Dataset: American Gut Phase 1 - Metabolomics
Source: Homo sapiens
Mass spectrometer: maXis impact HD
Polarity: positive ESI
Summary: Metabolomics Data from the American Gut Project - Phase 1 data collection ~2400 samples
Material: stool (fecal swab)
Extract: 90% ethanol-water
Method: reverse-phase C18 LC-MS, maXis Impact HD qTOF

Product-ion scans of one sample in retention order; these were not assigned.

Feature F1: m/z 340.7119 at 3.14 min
80.0551 13
89.0596 100
102.0676 17
124.0811 20
133.0858 88
134.0903 8
146.0943 6
155.0985 23
177.1108 25
199.1250 7
221.1384 5

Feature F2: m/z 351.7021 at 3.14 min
89.0608 100
90.0618 8
107.0751 6
122.0605 4
131.0719 5
133.0859 48
135.0931 5
144.0765 78
153.0844 7
166.0904 71
177.1120 14
188.1003 46
210.1194 7
221.1375 17
222.1495 9
232.1321 12
250.1550 5
263.0851 5

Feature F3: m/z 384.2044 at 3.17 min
89.0603 11
133.0855 9
134.0913 1
144.0779 2
166.0900 6
177.1095 4
188.1014 5
210.1190 2
232.1250 2
261.1321 1
351.6950 1
359.6824 1
373.2108 2
373.7112 3
374.2122 1
381.6980 7
382.2006 4
384.2043 100

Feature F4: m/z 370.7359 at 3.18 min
80.0554 9
89.0604 100
102.0684 13
117.0919 4
124.0811 15
131.0699 6
133.0856 64
144.0769 12
155.1000 12
166.0854 10
177.1121 48
188.1035 7
199.1244 10
210.1161 5
221.1379 19
243.1549 9
265.1667 5
362.2217 9

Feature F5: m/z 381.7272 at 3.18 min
89.0602 100
133.0853 47
144.0766 36
145.0174 7
166.0892 51
175.0943 7
177.1145 30
188.1033 41
210.1168 22
221.1386 10
232.1299 20
251.0818 8
254.1431 9
277.0939 7
351.2008 7
359.1832 8
373.2152 46
373.7166 16

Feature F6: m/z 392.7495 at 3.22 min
80.0549 10
87.0451 8
89.0600 98
102.0688 13
124.0819 9
131.0700 6
133.0857 100
144.0771 16
155.0980 27
166.0906 11
177.1130 52
188.1037 18
199.1243 22
221.1384 30
243.1523 11
309.1916 5
384.2351 19
391.1945 8

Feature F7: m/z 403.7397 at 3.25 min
89.0601 100
103.0738 13
133.0857 57
144.0790 20
166.0898 30
177.1134 34
188.1051 60
210.1167 26
217.1120 10
221.1383 10
232.1245 24
239.1457 10
243.1557 9
254.1464 14
381.2083 13
384.2374 15
395.2271 68
395.7285 18

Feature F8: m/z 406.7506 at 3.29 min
80.0546 30
89.0595 100
90.0632 7
102.0683 13
111.0739 4
124.0813 18
133.0856 68
134.0914 5
146.0946 10
147.0965 4
155.0997 32
175.0936 5
177.1122 50
199.1263 14
221.1383 15
243.1519 5
283.1708 4

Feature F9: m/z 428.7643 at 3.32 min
80.0561 10
87.0455 8
89.0596 72
102.0690 13
124.0825 9
131.0728 4
133.0854 100
134.0891 7
146.0934 6
155.1006 28
168.1074 4
177.1117 32
199.1218 7
221.1343 18
243.1508 5

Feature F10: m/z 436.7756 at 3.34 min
87.0451 11
89.0602 100
133.0856 75
144.0782 15
155.0992 18
164.1045 6
166.0890 8
175.0977 9
177.1124 53
188.1034 16
199.1257 18
210.1164 8
221.1346 15
232.1306 7
243.1490 10
265.1628 8
353.2161 6
435.2208 18

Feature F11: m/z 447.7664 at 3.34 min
89.0595 100
133.0857 95
144.0765 23
166.0902 72
177.1109 43
188.1031 43
199.1261 14
210.1168 13
221.1271 15
232.1298 27
254.1440 29
265.1639 21
276.1578 15
428.2623 12
436.7777 27
437.2841 12
439.2555 61
439.7545 18

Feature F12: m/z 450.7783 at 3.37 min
80.0559 9
87.0456 7
89.0601 100
90.0656 4
102.0670 13
124.0796 16
131.0698 9
133.0852 68
134.0881 7
155.0993 28
164.1040 6
168.1079 5
177.1111 56
199.1248 12
221.1394 17
222.1427 4
265.1635 6
283.1766 4

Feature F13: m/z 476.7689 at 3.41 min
87.0465 45
89.0598 100
103.0401 32
112.1149 21
131.0713 24
133.0868 93
177.1093 29
188.1045 37
210.1225 50
217.1060 40
221.0952 31
232.1211 31
240.0932 22
277.0989 22
299.1067 21
465.7672 26
468.2690 32
474.7867 23

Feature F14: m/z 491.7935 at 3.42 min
89.0603 44
133.0855 100
134.0891 20
144.0767 16
166.0928 23
177.1108 30
188.1031 19
210.1141 17
221.1349 11
230.1567 9
232.1275 31
254.1437 18
274.1790 10
283.1840 9
472.2959 9
483.2797 64
483.7809 32
484.2904 10

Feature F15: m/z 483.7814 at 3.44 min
89.0597 58
102.0678 24
131.0677 15
133.0868 100
144.0773 67
166.0899 33
175.0962 28
177.1129 54
188.1042 30
199.1207 23
210.1154 23
221.1362 14
222.1080 14
254.1402 15
349.1802 19
368.2017 12
411.2215 11
481.2624 27

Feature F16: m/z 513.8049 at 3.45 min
89.0599 100
133.0849 77
166.0922 15
177.1118 39
188.1033 45
199.1310 17
210.1142 17
221.1381 16
232.1302 33
254.1452 15
265.1655 11
276.1575 29
502.8220 12
503.3196 18
505.2942 57
505.7935 40
511.3289 19
513.8088 49

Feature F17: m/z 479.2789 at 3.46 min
89.0617 35
90.0610 13
102.0675 12
133.0867 100
153.0854 12
155.0981 23
175.0994 13
177.1116 78
186.1310 11
200.0951 11
206.1156 13
208.1345 11
221.1376 18
246.1732 13
265.1512 12
275.7856 21
375.2111 11
428.2644 11

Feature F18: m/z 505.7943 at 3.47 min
87.0450 12
89.0599 100
92.9745 6
102.0694 7
103.0404 6
133.0856 52
144.0776 20
146.0950 10
155.0967 6
166.0896 32
177.1111 30
188.1051 22
199.1222 11
210.1169 20
221.1370 10
252.1654 6
353.2202 7
503.3167 7

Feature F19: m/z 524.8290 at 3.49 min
89.0604 100
124.0784 18
133.0846 90
144.0781 11
155.0998 11
166.0897 13
177.1130 58
188.1015 12
199.1246 12
210.1142 21
221.1377 27
232.1283 20
243.1513 18
252.1700 10
265.1618 30
516.3162 10
516.8097 14
523.2756 99

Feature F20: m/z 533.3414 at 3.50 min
89.0600 100
133.0854 91
144.0750 21
166.0919 22
177.1112 53
188.1006 22
210.1151 23
232.1299 24
265.1652 22
276.1538 22
516.3105 28
517.8090 13
524.8294 19
527.3152 45
527.8053 24
531.2820 59
531.7595 13
531.7948 15

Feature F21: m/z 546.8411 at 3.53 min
89.0599 100
90.0659 12
124.0824 12
131.0697 12
133.0857 74
155.0970 11
166.0901 21
177.1114 83
188.1031 21
199.1239 24
210.1152 17
221.1392 35
243.1507 26
265.1722 13
276.1551 19
283.1685 13
538.3234 16
545.2831 94

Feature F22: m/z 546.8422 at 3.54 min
89.0597 100
124.0830 12
131.0659 9
133.0845 95
144.0774 10
155.1002 9
166.0896 13
168.1096 8
177.1109 45
188.1014 21
210.1162 17
221.1394 23
232.1297 39
254.1399 23
265.1629 20
538.3187 9
545.2897 71
546.8375 9

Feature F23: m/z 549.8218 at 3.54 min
87.0460 17
89.0599 67
131.0685 12
133.0871 100
134.0898 9
144.0769 24
166.0913 29
175.0999 10
177.1121 63
188.1027 37
210.1138 24
221.1397 19
232.1275 20
243.1554 9
254.1414 33
276.1539 11
283.1746 12
549.8192 13

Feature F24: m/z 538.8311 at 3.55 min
87.0477 8
89.0598 75
102.0682 15
103.0401 17
124.0845 11
131.0737 7
133.0858 100
134.0907 11
150.1206 10
152.0627 10
155.1003 16
175.0955 13
177.1105 58
199.1247 24
233.0949 7
243.1526 12
265.1593 13
368.8496 9

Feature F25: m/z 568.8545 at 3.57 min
87.0433 11
89.0609 100
124.0807 14
133.0853 85
134.0900 16
144.0779 10
166.0909 18
175.1002 10
177.1114 54
178.1145 13
188.1019 35
199.1286 13
210.1147 21
221.1381 27
232.1308 10
265.1623 11
339.7252 11
567.3002 71

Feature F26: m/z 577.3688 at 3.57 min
87.0455 14
89.0596 64
133.0845 100
144.0776 21
177.1126 68
193.0496 28
221.1344 18
232.1317 50
283.1702 21
298.1741 18
342.1953 15
347.1526 13
568.8591 51
571.3336 55
571.8408 43
575.3035 19
575.8198 21
577.3679 16

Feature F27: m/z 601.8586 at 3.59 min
89.0603 76
133.0851 84
144.0774 45
166.0919 28
175.0958 25
177.1112 48
221.1361 26
232.1304 37
276.1597 21
309.1919 20
567.2950 18
590.8607 38
591.3716 20
593.3503 41
593.8472 55
594.3431 20
599.9081 23
601.8604 100

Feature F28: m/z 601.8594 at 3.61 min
89.0603 69
117.0876 11
133.0852 98
144.0792 21
177.1143 44
210.1175 36
211.1156 13
221.1414 30
232.1313 12
254.1416 12
265.1564 11
582.3662 13
590.8665 20
591.3718 33
593.3400 45
593.8568 32
599.3784 37
601.8574 100

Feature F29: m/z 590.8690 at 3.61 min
89.0605 100
90.0664 7
131.0742 9
133.0857 73
144.0775 14
175.0936 10
177.1107 47
188.1003 11
199.1173 18
221.1399 28
236.9976 7
254.1420 12
276.1549 12
282.1874 9
298.1766 12
419.2376 13
582.3646 11
589.3163 54

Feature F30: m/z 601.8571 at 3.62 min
89.0592 89
133.0853 100
164.1056 12
175.1003 11
177.1109 79
188.0979 13
195.0914 13
199.1248 21
221.1379 36
235.1175 11
243.1519 13
254.1505 17
265.1295 14
283.1451 12
593.3433 19
593.8465 20
599.3605 12
601.8582 40

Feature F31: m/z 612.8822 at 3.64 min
89.0594 77
102.0684 16
103.0409 13
117.0933 11
124.0811 9
133.0850 100
134.0868 14
177.1131 56
210.1162 22
221.1324 13
230.1551 11
232.1338 18
254.1466 16
353.2067 13
567.3057 10
609.3309 10
611.3306 83
612.8830 16

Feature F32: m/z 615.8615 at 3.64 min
89.0593 93
133.0852 100
144.0775 15
166.0937 22
177.1119 57
188.1016 39
199.1224 23
221.1349 33
232.1316 12
243.9478 17
245.9389 20
265.1617 23
265.9426 12
289.9362 17
331.9506 13
393.9731 13
612.3192 17
613.3786 13

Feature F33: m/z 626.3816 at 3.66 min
89.0598 13
124.0777 5
133.0845 16
177.1104 9
199.1229 6
221.1366 7
243.1533 6
243.9393 5
247.9298 5
287.9461 4
289.9430 8
290.9417 4
541.0143 6
559.0170 7
622.0282 7
623.0313 100
624.0365 28
624.3726 4

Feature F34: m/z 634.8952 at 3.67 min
89.0586 50
90.0650 10
133.0849 100
166.0919 9
175.0945 7
177.1120 40
199.1234 13
221.1365 20
229.8544 8
231.1193 7
232.1300 13
265.1616 11
269.0108 7
274.1924 8
287.1864 8
288.1469 7
631.8705 13
633.3365 53

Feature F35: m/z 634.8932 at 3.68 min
89.0608 100
102.0719 11
117.0929 11
133.0867 74
134.1009 11
177.1129 37
188.1030 10
191.0921 14
206.1161 12
210.1214 11
221.1369 17
265.1667 17
295.6969 12
335.9612 11
338.1980 13
622.0407 10
632.3169 12
633.3351 49

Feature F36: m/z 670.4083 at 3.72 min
80.0546 11
87.0452 14
89.0598 100
133.0846 86
155.1006 16
175.0959 18
177.1115 98
199.1212 29
221.1390 39
243.1482 51
265.1647 29
287.1780 18
309.1947 13
461.2879 13
540.8278 11
667.8970 71
668.3617 12
668.9030 17

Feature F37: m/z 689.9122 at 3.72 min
80.0556 21
102.0679 10
133.0854 23
144.0735 23
169.0175 13
171.1936 10
176.0986 12
177.1112 27
254.2932 10
397.2452 10
678.9105 18
679.4367 13
680.4333 12
681.3894 16
687.3840 15
687.4405 43
687.9350 15
689.9123 100

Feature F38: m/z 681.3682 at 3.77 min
89.0608 15
131.0716 8
149.0920 7
161.0640 3
177.1131 10
187.9536 4
243.1559 4
251.9616 4
341.1934 5
351.1214 4
409.2470 4
510.0353 6
586.9946 4
621.3365 4
636.1191 4
656.5323 4
664.2465 4
681.3668 100

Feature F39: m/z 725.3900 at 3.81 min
85.0507 8
89.0616 16
102.0655 7
143.0835 6
166.0920 6
166.1251 6
183.1166 6
210.8123 7
253.0327 6
298.9972 6
311.0672 6
330.8017 6
372.1646 11
397.1108 9
541.0388 9
644.1830 6
651.5325 14
725.3954 100

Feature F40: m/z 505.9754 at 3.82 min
80.0555 11
89.0598 61
90.0640 10
102.0669 15
124.0818 25
133.0871 100
146.0926 11
155.0969 13
159.0974 8
168.1053 10
177.1132 86
186.1177 11
188.1057 12
199.1218 10
210.1132 11
221.1396 27
487.3347 8
503.6037 9

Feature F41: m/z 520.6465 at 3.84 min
87.0439 13
89.0607 73
102.0674 17
111.0763 16
124.0822 32
131.0691 18
133.0844 100
134.0888 12
144.0735 11
146.0927 13
155.0994 23
168.1092 9
177.1130 88
188.1043 9
199.1289 21
210.1168 11
221.1403 18
243.1513 12

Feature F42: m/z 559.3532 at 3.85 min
89.0603 9
125.0970 4
133.0837 4
177.1117 4
215.1266 100
216.1286 11
259.1512 16
303.1774 7
347.2000 5
523.3120 21
524.3224 4
541.3217 21
542.3258 8
557.3099 6
559.3497 15

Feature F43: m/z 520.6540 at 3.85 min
80.0543 36
89.0605 80
102.0689 18
124.0814 29
131.0679 15
133.0860 100
146.0927 38
155.0977 50
168.1083 21
175.0966 15
177.1099 48
199.1254 49
200.1267 15
210.1165 21
221.1372 50
243.1496 13
254.1499 15
258.1578 14

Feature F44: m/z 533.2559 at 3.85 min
89.0596 71
90.0585 10
124.0821 13
133.0842 80
142.0894 8
155.0953 8
164.1038 17
177.1116 45
199.1216 29
221.1405 20
243.1476 9
254.1370 15
265.1606 8
319.1342 8
354.1461 8
475.2475 18
531.7494 12
533.2548 100

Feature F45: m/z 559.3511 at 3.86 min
125.0962 6
133.0872 14
215.1274 100
216.1318 7
221.1390 4
259.1522 11
303.1798 12
347.2108 6
523.3084 27
524.3172 6
541.3202 26
557.3126 11
557.6429 7
559.3546 13

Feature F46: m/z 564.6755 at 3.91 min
80.0546 12
89.0609 64
90.0642 9
113.0591 8
118.0849 8
124.0809 43
132.0735 8
133.0853 100
146.0927 18
155.0986 27
166.0693 10
177.1129 70
188.1020 14
199.1274 20
221.1388 19
265.1656 15
493.9202 10
562.2916 9

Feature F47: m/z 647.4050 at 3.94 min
89.0606 13
125.0939 4
133.0842 9
177.1119 7
197.1174 5
215.1272 100
216.1310 7
241.1400 4
259.1530 13
303.1790 10
304.1880 5
347.2094 9
463.2566 5
611.3671 12
629.3737 15
630.3798 7
647.4045 20

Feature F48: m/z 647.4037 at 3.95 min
89.0606 6
133.0865 11
135.0786 5
177.1121 4
197.1166 8
215.1270 100
216.1314 11
259.1539 22
303.1811 12
347.2047 6
611.3665 16
629.3796 14
630.3738 8
647.4045 21

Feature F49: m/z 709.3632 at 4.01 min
89.0601 5
95.0899 6
157.1015 6
185.0878 5
215.1225 8
230.1492 6
254.9919 7
262.1603 7
351.4025 6
501.8354 5
513.6147 7
545.4388 6
553.9839 5
651.3401 11
705.8681 6
707.2780 6
707.4149 7
709.3641 100

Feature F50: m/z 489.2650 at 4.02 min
89.0618 8
133.0868 28
140.0660 6
155.0980 9
177.1234 14
191.1124 6
235.0450 5
243.1425 6
287.1588 4
322.8545 4
323.2423 4
343.1732 5
417.7173 4
421.3561 5
463.2554 6
465.1543 4
487.2276 4
489.2671 100

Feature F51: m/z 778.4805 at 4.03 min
89.0586 12
129.0771 4
133.0852 18
177.1136 6
215.1273 100
216.1317 17
259.1530 29
260.1591 7
303.1770 24
347.2054 12
567.3433 4
743.4399 6
761.4495 5
778.4854 59

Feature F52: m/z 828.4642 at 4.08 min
107.0877 5
215.1283 9
331.2044 4
385.2356 4
427.1247 7
437.2614 4
439.1470 4
454.1447 6
478.9308 4
651.2256 5
698.8995 4
732.1124 5
733.2095 4
792.6995 5
806.9761 5
824.4904 6
826.3912 4
828.4686 100

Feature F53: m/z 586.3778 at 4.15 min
80.0558 9
89.0588 18
102.0695 11
133.0843 29
177.1066 14
195.9039 9
199.1326 100
221.1381 7
229.1443 7
238.1078 6
331.2339 6
385.2080 6
464.2101 8
538.0315 5
551.3489 13
552.3394 7
558.1167 7
586.3838 52

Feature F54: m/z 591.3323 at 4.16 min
89.0627 4
102.0684 6
112.9905 3
146.0923 6
155.0990 3
167.0009 3
177.1151 9
199.1299 21
207.1006 3
269.0044 3
441.2956 3
465.2186 3
481.2843 5
499.0566 3
533.2943 3
588.3378 5
589.3152 5
591.3317 100

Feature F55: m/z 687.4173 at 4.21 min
119.0796 8
133.0839 24
199.1315 18
211.1319 13
226.9116 11
229.1414 100
230.1463 13
251.1219 11
273.1724 14
283.1318 9
317.1964 10
387.2439 10
405.2262 16
405.3044 8
411.2332 8
645.0037 8
669.4159 13
687.4191 11

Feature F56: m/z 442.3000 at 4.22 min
102.0952 4
143.1058 100
144.1112 11
425.2752 18
426.2669 4

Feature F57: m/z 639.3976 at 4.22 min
149.0245 5
157.0952 6
168.1070 7
173.1228 7
177.1145 10
197.1644 6
199.0934 6
199.1332 100
200.1351 20
222.1294 9
261.1848 7
331.2074 20
336.1792 6
395.2986 7
636.3183 11
636.3601 25
637.3285 7
637.3629 10

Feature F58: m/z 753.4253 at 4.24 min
128.9563 6
149.9707 5
194.9808 5
229.1374 14
230.1518 5
273.1445 6
285.1178 6
296.7673 7
354.8459 7
399.9756 4
402.1427 6
501.2612 6
546.3060 5
591.3907 4
658.0533 6
671.2903 5
741.3119 5
753.4217 100

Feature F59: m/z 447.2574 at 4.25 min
147.0653 4
151.0754 4
159.1158 4
192.8135 6
193.0483 16
194.0802 4
200.1291 5
271.9555 6
281.0970 4
299.0751 5
331.0285 5
332.1845 6
363.2245 5
385.0922 7
404.2708 4
429.9331 9
445.2473 10
447.2554 100

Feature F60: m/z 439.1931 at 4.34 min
119.0815 9
124.0748 7
149.1340 10
161.1344 7
200.1843 11
292.1433 9
292.9446 7
299.1828 10
310.9033 9
319.1428 11
379.1740 17
382.2014 8
402.2012 12
409.1607 8
437.1709 18
437.2501 12
437.3259 7
439.1988 100
